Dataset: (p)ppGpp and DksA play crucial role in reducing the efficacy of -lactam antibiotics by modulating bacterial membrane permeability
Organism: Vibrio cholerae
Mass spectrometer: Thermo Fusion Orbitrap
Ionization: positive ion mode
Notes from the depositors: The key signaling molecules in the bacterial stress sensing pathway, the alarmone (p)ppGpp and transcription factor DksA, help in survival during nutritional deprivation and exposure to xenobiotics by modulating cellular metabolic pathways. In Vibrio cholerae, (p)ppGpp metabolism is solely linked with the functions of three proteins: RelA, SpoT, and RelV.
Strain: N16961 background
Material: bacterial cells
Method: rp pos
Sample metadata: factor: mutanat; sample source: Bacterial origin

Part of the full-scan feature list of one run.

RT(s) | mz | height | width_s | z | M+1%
719 | 125.986 | 3.0e4 | 37 | - | -
719 | 168.980 | 1.7e4 | 83 | - | -
719 | 152.969 | 1.5e4 | 41 | - | -
719 | 180.984 | 1.5e4 | 25 | - | -
719 | 134.959 | 1.5e4 | 239 | - | -
719 | 345.195 | 1.4e4 | 28 | - | -
719 | 143.997 | 9.6e3 | 30 | - | -
719 | 317.127 | 9.6e3 | 21 | - | -
721 | 177.007 | 2.3e4 | 32 | - | -
721 | 255.059 | 2.2e4 | 28 | - | -
721 | 398.241 | 1.6e4 | 21 | - | -
721 | 103.007 | 1.5e4 | 16 | - | -
721 | 277.096 | 1.3e4 | 37 | - | -
721 | 136.004 | 1.2e4 | 41 | - | -
721 | 219.054 | 9.7e3 | 35 | - | -
721 | 121.989 | 7.6e3 | 34 | - | -
721 | 137.030 | 7.2e3 | 41 | - | -
721 | 246.944 | 6.5e3 | 23 | - | -
722 | 301.141 | 4.0e4 | 76 | 1 | 21
722 | 144.948 | 2.6e4 | 37 | - | -
722 | 482.324 | 2.0e4 | 14 | 1 | 27
722 | 176.974 | 1.7e4 | 36 | - | -
722 | 299.198 | 1.4e4 | 35 | - | -
722 | 162.959 | 1.2e4 | 34 | - | -
722 | 166.002 | 1.2e4 | 27 | - | -
722 | 138.989 | 1.1e4 | 37 | - | -
722 | 80.948 | 1.1e4 | 35 | - | -
722 | 153.005 | 1.0e4 | 41 | - | -
722 | 655.751 | 9.1e3 | 12 | - | -
722 | 151.987 | 7.7e3 | 20 | - | -
722 | 203.059 | 7.3e3 | 28 | - | -
722 | 236.915 | 7.0e3 | 14 | - | -
722 | 133.976 | 6.3e3 | 36 | - | -
722 | 120.027 | 5.9e3 | 35 | - | -
722 | 216.129 | 5.8e3 | 34 | - | -
722 | 247.085 | 5.4e3 | 25 | - | -
724 | 172.979 | 3.8e4 | 32 | - | -
724 | 441.298 | 3.6e4 | 66 | - | -
724 | 148.976 | 3.0e4 | 25 | - | -
724 | 158.963 | 2.9e4 | 37 | - | -
724 | 157.084 | 2.8e4 | 71 | - | -
724 | 161.094 | 2.5e4 | 64 | - | -
724 | 120.979 | 2.4e4 | 41 | - | -
724 | 642.743 | 2.0e4 | 14 | 2 | 86
724 | 285.191 | 1.8e4 | 53 | - | -
724 | 160.960 | 1.7e4 | 34 | - | -
724 | 71.952 | 1.2e4 | 39 | - | -
724 | 206.102 | 1.0e4 | 55 | - | -
724 | 301.133 | 9.6e3 | 23 | - | -
724 | 193.120 | 8.5e3 | 57 | - | -
724 | 263.934 | 8.1e3 | 16 | - | -
724 | 318.159 | 7.3e3 | 27 | - | -
724 | 131.961 | 7.3e3 | 44 | - | -
724 | 197.018 | 7.1e3 | 27 | - | -
724 | 199.094 | 6.8e3 | 41 | - | -
724 | 271.033 | 6.7e3 | 14 | - | -
724 | 325.135 | 6.3e3 | 30 | - | -
724 | 144.102 | 6.2e3 | 30 | - | -
724 | 371.174 | 6.1e3 | 34 | - | -
724 | 217.867 | 5.8e3 | 35 | - | -
724 | 212.053 | 5.8e3 | 20 | - | -
724 | 394.347 | 5.6e3 | 85 | - | -
724 | 163.988 | 5.5e3 | 11 | - | -
724 | 85.963 | 5.1e3 | 30 | - | -
726 | 101.008 | 4.1e4 | 55 | - | -
726 | 184.058 | 3.7e4 | 32 | - | -
726 | 359.211 | 2.3e4 | 36 | - | -
726 | 174.976 | 2.2e4 | 32 | - | -
726 | 130.965 | 1.9e4 | 44 | - | -
726 | 151.045 | 1.7e4 | 44 | - | -
726 | 616.288 | 9.9e3 | 14 | 2 | 56
726 | 669.332 | 8.5e3 | 12 | 2 | 71
726 | 181.002 | 7.7e3 | 36 | - | -
726 | 311.256 | 7.4e3 | 44 | - | -
726 | 656.325 | 7.1e3 | 11 | - | -
726 | 253.216 | 6.2e3 | 12 | - | -
726 | 319.142 | 6.2e3 | 34 | - | -
726 | 313.199 | 5.8e3 | 66 | - | -
726 | 256.079 | 5.2e3 | 32 | - | -
728 | 167.107 | 9.7e3 | 48 | - | -
728 | 237.182 | 8.0e3 | 50 | - | -
728 | 257.136 | 7.8e3 | 41 | - | -
728 | 81.017 | 6.5e3 | 60 | - | -
728 | 244.886 | 5.0e3 | 34 | - | -
728 | 227.896 | 4.6e3 | 16 | - | -
728 | 207.136 | 4.5e3 | 35 | - | -
728 | 317.115 | 4.0e3 | 25 | - | -
730 | 142.949 | 3.7e4 | 37 | 1 | 19
730 | 302.172 | 2.0e4 | 37 | - | -
730 | 442.301 | 1.2e4 | 60 | - | -
730 | 241.205 | 8.5e3 | 18 | - | -
730 | 141.091 | 7.3e3 | 9 | - | -
730 | 239.089 | 4.7e3 | 50 | - | -
731 | 221.154 | 4.3e4 | 25 | - | -
731 | 70.981 | 1.9e4 | 43 | - | -
731 | 140.032 | 1.2e4 | 35 | - | -
731 | 105.040 | 1.0e4 | 41 | - | -
731 | 136.954 | 6.6e3 | 32 | - | -
731 | 255.136 | 6.5e3 | 21 | - | -
731 | 137.077 | 5.7e3 | 39 | - | -
